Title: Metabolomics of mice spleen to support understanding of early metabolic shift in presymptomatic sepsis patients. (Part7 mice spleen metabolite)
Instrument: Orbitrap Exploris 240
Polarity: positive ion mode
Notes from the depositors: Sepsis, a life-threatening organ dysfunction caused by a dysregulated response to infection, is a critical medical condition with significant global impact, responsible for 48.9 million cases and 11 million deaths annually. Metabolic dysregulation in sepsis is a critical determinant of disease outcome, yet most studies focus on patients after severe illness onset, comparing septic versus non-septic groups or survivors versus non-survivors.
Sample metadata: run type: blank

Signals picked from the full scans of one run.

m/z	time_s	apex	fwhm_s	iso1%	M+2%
129.052	282	2.8e4	14	-	-
250.144	283	1.7e5	8	16	-
422.804	283	3.9e4	87	-	-
124.097	283	3.4e4	21	-	-
252.123	283	1.8e5	11	14	-
123.055	283	1.4e5	359	-	-
299.658	283	4.8e4	4	-	-
194.129	283	4.4e4	8	-	-
282.170	283	3.4e4	12	-	-
89.071	284	8.4e4	188	-	-
163.061	284	3.2e4	10	-	-
123.092	285	9.5e4	22	-	-
158.154	286	1.7e5	16	12	-
172.170	286	8.0e4	8	-	-
135.044	286	6.3e4	8	-	-
195.115	286	3.3e4	6	-	-
159.013	287	1.1e5	110	-	-
121.040	287	5.5e4	16	-	-
264.123	288	4.1e4	11	-	-
170.081	288	3.6e4	13	-	-
236.128	290	3.5e5	11	16	-
177.076	290	8.8e4	19	-	-
156.138	290	3.4e5	4	-	-
192.087	290	5.1e4	8	-	-
212.113	290	2.9e4	19	-	-
143.082	290	2.8e4	83	-	-
163.123	293	3.2e4	13	-	-
212.206	293	4.0e4	4	-	-
172.133	294	4.6e4	4	-	-
267.896	294	2.5e4	70	-	-
217.068	295	8.2e4	20	-	-
167.118	295	4.5e4	6	-	-
160.108	295	3.8e4	10	-	-
218.139	295	2.5e4	8	-	-
238.144	297	3.0e5	15	-	-
124.076	297	6.4e4	4	-	-
291.672	298	3.8e5	4	30	-
178.123	298	1.3e5	11	12	-
582.336	298	2.8e4	3	-	-
168.102	298	4.1e4	13	-	-
187.058	298	3.8e4	4	-	-
165.076	298	3.6e4	4	-	-
246.206	300	9.0e4	2	-	-
282.170	303	5.9e4	7	-	-
199.128	303	5.0e4	3	-	-
181.107	303	3.8e4	13	-	-
167.972	303	2.6e4	76	-	-
129.055	304	3.0e4	12	-	-
224.122	306	1.2e5	26	-	-
179.000	306	2.5e4	4	-	-
246.206	307	7.8e4	3	-	-
114.066	308	7.2e4	55	-	-
160.990	308	3.1e4	5	-	-
173.078	309	1.9e5	4	-	-
187.144	309	1.9e5	3	-	-
133.086	309	1.8e5	4	-	-
168.123	309	1.8e5	4	-	-
113.071	310	4.2e4	83	-	-
481.817	310	3.7e4	41	-	-
217.106	310	2.6e4	6	-	-
196.126	310	2.5e4	8	-	-
182.058	310	2.6e4	10	-	-
236.128	311	2.9e5	9	14	-
187.155	311	5.4e4	6	-	-
243.183	312	4.4e5	3	33	-
485.359	312	1.6e5	3	-	-
170.117	312	2.6e4	8	-	-
99.044	313	2.5e5	4	-	-
149.961	313	1.0e5	129	-	-
71.049	313	5.1e4	6	-	-
244.191	313	3.5e5	2	-	-
163.123	314	5.5e4	2	-	-
241.216	314	2.9e4	244	-	-
88.076	315	3.3e5	71	-	-
254.160	315	3.3e4	20	-	-
246.103	315	4.5e4	7	-	-
83.049	315	3.2e4	42	-	-
131.070	316	1.2e5	14	-	-
264.159	316	5.6e4	5	-	-
165.031	317	2.7e5	8	8	-
282.114	317	4.2e4	4	-	-
261.073	317	3.2e4	21	-	-
417.840	317	3.1e4	68	-	-
127.016	317	2.9e4	8	-	-
245.100	317	4.3e5	22	-	-
152.057	317	1.2e5	6	-	-
149.081	317	8.8e4	45	-	-
240.144	318	1.2e5	7	-	-
103.979	318	4.6e4	127	-	-
302.196	320	1.3e5	2	-	-
122.096	320	9.2e4	8	-	-
184.060	320	3.2e4	15	-	-
141.091	320	2.7e4	36	-	-
122.974	321	3.4e4	52	-	-
278.889	322	5.8e4	41	-	-
517.778	322	4.5e4	67	-	-
98.060	322	3.8e4	136	-	-
460.780	322	2.9e4	58	-	-
250.144	323	2.9e5	6	15	-
239.132	323	1.5e5	4	-	-
477.257	323	5.9e4	4	-	-
220.146	323	5.6e4	3	-	-
132.138	323	4.9e4	11	-	-
149.972	323	4.0e4	137	-	-
276.108	324	1.7e5	10	16	-
186.076	324	3.8e4	12	-	-
115.037	325	4.5e4	42	-	-
499.828	325	3.1e4	45	-	-
112.039	325	3.0e4	62	-	-
300.290	325	2.9e4	65	-	-
268.104	325	4.0e5	6	13	-
247.115	325	4.9e4	7	-	-
170.129	325	2.9e4	8	-	-
97.101	325	2.5e4	71	-	-
431.778	326	3.8e4	58	-	-
378.813	326	3.8e4	32	-	-
173.029	326	3.6e4	62	-	-
185.092	326	2.9e4	7	-	-
236.072	327	3.8e4	41	-	-
144.138	328	1.6e5	2	-	-
308.936	328	3.3e4	62	-	-
138.128	328	1.9e5	4	-	-
136.062	329	1.2e5	9	-	-
252.109	330	4.0e5	5	-	-
239.149	330	2.5e5	4	-	-
256.176	330	1.7e5	4	-	-
169.097	330	3.2e4	108	-	-
175.134	331	3.0e5	3	-	-
138.093	331	2.7e5	3	-	-
446.182	331	1.7e5	3	-	-
109.092	331	1.5e5	3	-	-
258.089	331	1.3e5	3	-	-
291.064	331	1.2e5	3	-	-
296.043	331	1.1e5	4	-	-
136.081	331	1.0e5	3	-	-
315.064	331	9.6e4	3	-	-
391.996	331	8.8e4	4	-	-
272.066	331	8.2e4	3	-	-
340.221	331	7.1e4	3	-	-
218.100	331	7.0e4	2	-	-
406.012	331	7.0e4	3	-	-
212.092	331	6.1e4	3	-	-
519.916	331	5.4e4	4	-	-
441.974	331	5.3e4	4	-	-
569.097	331	5.2e4	3	-	-
237.221	331	3.3e4	161	-	-
145.967	331	3.2e4	106	-	-
326.269	331	3.0e4	138	-	-
161.096	331	2.8e4	33	-	-
126.118	332	3.8e5	3	-	-
195.112	332	1.3e5	3	-	-
273.055	332	1.2e5	3	-	-
172.124	332	1.0e5	3	-	-
113.087	332	8.3e4	3	-	-
405.004	332	6.9e4	3	-	-
391.013	332	6.6e4	3	-	-
264.033	332	4.1e4	4	-	-
217.100	332	3.1e4	15	-	-
503.944	332	3.1e4	3	-	-
202.107	332	2.9e4	13	-	-
136.076	332	2.8e4	144	-	-
420.319	332	2.6e4	123	-	-
225.196	332	8.8e4	3	-	-
127.050	333	6.0e4	7	-	-
103.039	333	3.0e4	7	-	-
209.102	334	3.8e5	4	-	-
100.076	334	2.1e5	25	-	-
231.084	334	1.2e5	3	-	-
163.096	334	1.1e5	3	-	-
265.079	334	7.5e4	5	-	-
191.091	334	6.4e4	3	-	-
135.102	334	3.8e4	11	-	-
169.134	334	3.7e4	5	-	-
208.133	334	3.1e5	5	14	-
184.170	334	6.5e4	4	-	-
203.223	334	4.0e4	27	-	-
122.096	334	2.7e4	35	-	-
384.772	335	3.0e5	4	51	-
247.115	335	6.2e4	4	-	-
226.134	335	2.5e4	33	-	-
138.091	336	4.3e4	7	-	-
300.217	337	2.6e5	3	-	-
221.170	337	1.3e5	3	-	-
470.812	337	3.7e4	35	-	-
322.879	337	3.4e4	23	-	-
336.803	337	3.0e4	35	-	-
129.054	337	2.6e4	6	-	-
370.295	337	2.5e4	48	-	-
222.149	337	2.2e5	4	15	-
484.828	337	8.4e4	21	-	-
281.912	337	5.9e4	148	-	-
241.155	337	5.6e4	6	-	-
181.987	337	5.4e4	60	-	-
431.819	337	5.0e4	22	-	-
464.723	337	4.8e4	80	-	-
381.800	337	4.1e4	43	-	-
71.086	337	3.1e4	74	-	-
177.956	337	2.7e4	33	-	-
223.144	337	2.6e4	4	-	-
142.165	337	2.5e4	18	-	-
264.159	338	1.3e5	3	-	-
467.801	338	4.9e4	42	-	-
295.891	338	4.8e4	54	-	-
234.178	338	3.8e4	3	-	-
422.804	338	3.6e4	69	-	-
180.138	338	2.7e4	3	-	-
128.143	339	4.4e4	7	-	-
495.742	339	3.3e4	9	-	-
136.112	339	7.8e4	12	-	-
246.862	340	4.9e4	94	-	-
85.028	340	2.5e4	32	-	-
217.105	341	4.2e5	3	-	-
177.112	341	3.7e5	3	-	-
127.075	341	1.1e5	4	-	-
212.149	341	9.5e4	3	-	-
180.102	341	6.0e4	13	-	-
162.112	341	3.4e4	9	-	-
262.877	341	3.1e4	37	-	-
152.100	341	2.8e4	17	-	-
241.215	341	9.5e4	4	-	-
318.191	343	9.2e4	3	-	-
182.081	343	2.9e4	9	-	-
265.889	344	4.2e4	52	-	-
256.850	345	3.9e5	3	41	-
250.144	345	8.5e4	9	-	-
179.091	345	6.1e4	5	-	-
73.028	345	4.8e4	8	-	-
81.954	345	2.8e4	32	-	-
300.202	346	3.1e5	3	16	-
283.175	346	1.8e5	3	-	-
264.188	346	8.1e4	3	-	-
96.982	346	2.7e4	34	-	-
664.786	347	1.1e5	6	79	-
122.974	347	3.2e4	38	-	-
220.133	348	6.0e4	11	-	-
173.165	348	4.1e4	4	-	-
265.196	348	3.4e4	4	-	-
220.146	349	5.4e4	3	-	-
286.186	349	5.1e4	6	-	-
291.141	349	4.4e4	4	-	-
184.097	349	2.8e4	6	-	-
517.778	349	5.0e4	82	-	-
202.107	349	4.9e4	5	-	-
155.082	349	2.6e4	16	-	-
221.170	350	4.5e5	3	-	-
196.170	350	1.8e5	102	12	-
234.178	350	1.8e5	3	-	-
193.138	350	1.7e5	3	-	-
467.348	350	1.2e5	3	-	-
363.790	350	5.5e4	47	-	-
167.972	350	2.7e4	33	-	-
206.139	351	1.9e5	5	-	-
165.112	351	7.4e4	6	-	-
284.134	351	4.4e4	3	-	-
181.072	351	3.6e4	6	-	-
210.113	351	3.2e4	38	-	-
261.893	351	2.7e4	23	-	-
252.109	353	1.7e5	5	-	-
115.039	353	8.2e4	4	-	-
481.817	353	3.5e4	47	-	-
499.827	353	3.1e4	35	-	-
114.066	354	7.9e4	83	-	-
312.181	354	5.4e4	3	-	-
264.159	354	2.5e4	3	-	-
157.083	354	1.0e5	6	-	-
173.078	354	3.2e4	38	-	-
152.128	354	3.0e4	6	-	-
269.159	355	4.1e5	3	10	-
270.155	355	2.4e5	3	-	-
292.201	355	1.0e5	3	-	-
235.118	355	6.5e4	3	-	-
291.142	355	4.7e4	3	-	-
209.128	355	3.0e4	3	-	-
131.951	355	2.7e4	127	-	-
300.199	356	9.6e4	3	-	-
375.767	356	8.5e4	3	-	-
103.039	356	5.3e4	3	-	-
159.102	356	3.7e5	4	-	-
152.071	356	3.6e5	3	-	-
258.170	356	2.3e5	3	-	-
85.065	356	1.6e5	3	-	-
264.188	356	1.6e5	3	-	-
71.049	356	8.0e4	4	-	-
110.060	356	4.8e4	4	-	-
194.139	356	4.1e4	3	-	-
173.029	356	3.4e4	36	-	-
142.086	357	6.0e4	19	-	-
95.060	357	3.5e4	10	-	-
344.228	358	3.6e5	4	-	-
526.361	358	2.0e5	4	36	-
351.578	358	1.5e5	4	34	-
263.684	358	3.6e4	6	-	-
199.108	358	7.3e4	4	-	-
165.112	359	2.0e5	4	-	-
183.149	359	1.9e5	3	-	-
103.075	359	8.5e4	5	-	-
431.777	359	4.1e4	90	-	-
372.257	359	3.3e4	147	-	-
124.039	360	3.9e4	190	-	-
253.163	360	3.7e4	7	-	-
677.334	360	3.0e4	8	-	-
83.049	360	2.9e4	39	-	-
177.112	360	2.0e5	3	-	-
261.131	360	2.0e5	3	-	-
186.112	360	7.2e4	5	-	-
243.123	360	2.8e4	38	-	-
195.113	361	6.2e4	4	-	-
170.081	361	2.9e4	38	-	-
188.164	361	2.8e4	3	-	-
266.175	361	2.7e4	4	-	-
351.243	362	2.7e5	3	-	-
526.863	362	1.3e5	4	-	-
375.767	362	1.3e5	3	50	-
269.197	362	6.9e4	3	-	-
313.186	363	4.2e5	4	13	-
157.086	363	1.2e5	3	-	-
142.159	363	7.8e4	3	-	-
174.112	363	5.1e4	4	-	-
93.070	363	2.7e4	17	-	-
292.201	363	1.5e5	3	-	-
330.212	363	1.4e5	6	-	-
208.133	363	1.4e5	7	-	-
164.093	363	3.3e4	5	-	-
336.568	363	3.2e4	6	-	-
347.145	364	1.6e5	3	-	-
168.138	364	6.9e4	11	-	-
196.097	365	2.9e4	7	-	-
434.780	365	5.5e4	3	-	-
119.019	365	2.6e4	40	-	-
328.160	366	1.5e5	3	-	-
152.128	366	6.9e4	8	-	-
139.050	366	2.8e4	39	-	-
365.105	366	2.7e4	19	-	-
135.102	367	3.2e5	8	-	-
388.254	367	3.1e5	3	-	-
117.091	367	2.4e5	8	-	-
240.144	367	4.9e4	3	-	-
125.071	367	2.6e4	36	-	-
222.149	367	4.0e5	3	-	-
113.096	367	3.7e5	6	-	-
158.118	367	3.2e5	5	-	-
157.083	367	2.1e5	7	-	-
203.139	367	1.9e5	5	-	-
177.112	367	1.7e5	4	-	-
95.086	367	1.7e5	6	-	-
203.091	367	9.2e4	3	-	-
219.123	367	8.5e4	5	-	-
286.186	367	5.7e4	3	-	-
237.133	367	3.0e4	6	-	-
376.820	367	2.8e4	38	-	-
313.186	368	3.3e5	3	-	-
334.730	368	9.1e4	7	-	-
241.095	368	8.0e4	5	-	-
161.117	368	4.1e4	5	-	-
667.951	369	8.3e4	5	67	-
125.107	369	5.5e4	10	-	-
233.102	369	4.0e4	3	-	-
445.636	370	1.9e5	8	82	-
282.170	370	1.9e5	4	-	-
405.777	370	6.5e4	3	-	-
227.089	370	5.6e4	7	-	-
185.081	370	5.3e4	5	-	-
187.144	370	5.1e4	3	-	-
215.032	370	4.1e4	4	-	-
119.070	370	3.9e4	49	-	-
184.097	370	2.5e4	8	-	-
179.128	370	1.4e5	4	-	-
184.144	370	1.1e5	5	-	-
334.479	370	7.8e4	7	58	-
201.110	370	6.2e4	5	-	-
112.076	370	4.4e4	11	-	-
70.048	370	3.0e4	66	-	-
139.123	370	2.9e4	12	-	-
259.116	370	2.8e4	5	-	-
253.216	370	2.8e4	56	-	-
103.039	370	2.6e4	11	-	-
152.100	370	2.5e4	8	-	-
99.055	371	2.6e4	33	-	-
209.138	372	4.3e5	3	-	-
177.076	372	1.0e5	4	-	-
433.791	372	6.8e4	3	-	-
355.288	372	2.9e4	41	-	-
517.356	372	2.9e4	5	-	-
269.211	372	2.5e4	14	-	-
171.115	372	1.3e5	5	-	-
160.133	372	5.9e4	3	-	-
67.054	372	5.3e4	12	-	-
156.152	372	5.0e4	3	-	-
126.055	372	3.5e4	80	-	-
336.931	372	2.5e4	9	-	-
305.157	373	1.6e5	2	-	-
109.101	373	1.0e5	3	-	-
185.115	373	8.2e4	3	-	-
173.081	373	7.2e4	3	-	-
430.961	373	4.9e4	4	-	-
123.117	373	3.3e4	19	-	-
97.040	373	3.3e4	95	-	-
195.063	373	3.0e4	3	-	-
346.009	373	2.9e4	16	-	-
114.063	373	2.7e4	18	-	-
